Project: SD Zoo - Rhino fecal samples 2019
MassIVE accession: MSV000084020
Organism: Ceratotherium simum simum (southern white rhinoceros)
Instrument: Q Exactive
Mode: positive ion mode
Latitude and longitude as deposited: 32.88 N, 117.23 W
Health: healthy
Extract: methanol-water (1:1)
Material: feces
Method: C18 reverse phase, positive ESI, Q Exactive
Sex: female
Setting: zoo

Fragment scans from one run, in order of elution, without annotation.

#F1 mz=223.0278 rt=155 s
56.9652|58
81.0139|58
188.0416|171
205.0166|342
223.0282|1000

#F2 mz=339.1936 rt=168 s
126.0912|179
196.0967|1000
197.0807|165

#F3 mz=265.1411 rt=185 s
51.0150|25
237.0915|56
247.0754|442
247.1299|67
265.1409|1000

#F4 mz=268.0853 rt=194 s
107.0490|105
171.0323|58
189.0434|54
209.0480|58
227.0589|510
245.0695|1000
246.0732|79
263.0800|408

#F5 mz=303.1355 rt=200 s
111.0439|59
129.0544|43
229.1337|218
230.1169|54
239.1064|65
257.1284|1000
258.1107|327
258.1319|43
285.1205|81
286.1075|42
303.1340|135

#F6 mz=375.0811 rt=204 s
191.1742|57
331.0909|251
332.8549|54
375.0814|1000

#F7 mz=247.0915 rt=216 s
83.0649|52
91.0539|79
124.0867|154
138.9706|62
207.0327|151
229.1225|70
230.1544|64
237.1084|104
247.0913|1000

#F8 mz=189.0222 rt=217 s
56.9653|1000
121.0646|40
145.0410|425
154.0459|137
171.1159|44
189.0245|65

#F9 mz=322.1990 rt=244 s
69.0701|66
76.8724|51
247.0258|58
322.1991|1000

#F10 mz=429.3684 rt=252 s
69.0699|66
82.0256|61
86.0964|106
110.9878|68
144.1017|110
243.7428|70
266.0388|70
290.2962|69
429.3685|1000

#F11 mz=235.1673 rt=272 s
79.0543|103
84.9597|87
93.0700|90
95.0856|70
107.0856|68
119.0851|67
121.1009|149
171.0320|97
189.0429|110
190.0513|111
212.9468|57
217.1949|55
230.9562|79
235.1672|1000

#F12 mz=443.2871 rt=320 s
123.0414|116
218.0459|67
243.9166|70
243.9432|79
271.1501|86
374.4134|73
443.2873|1000
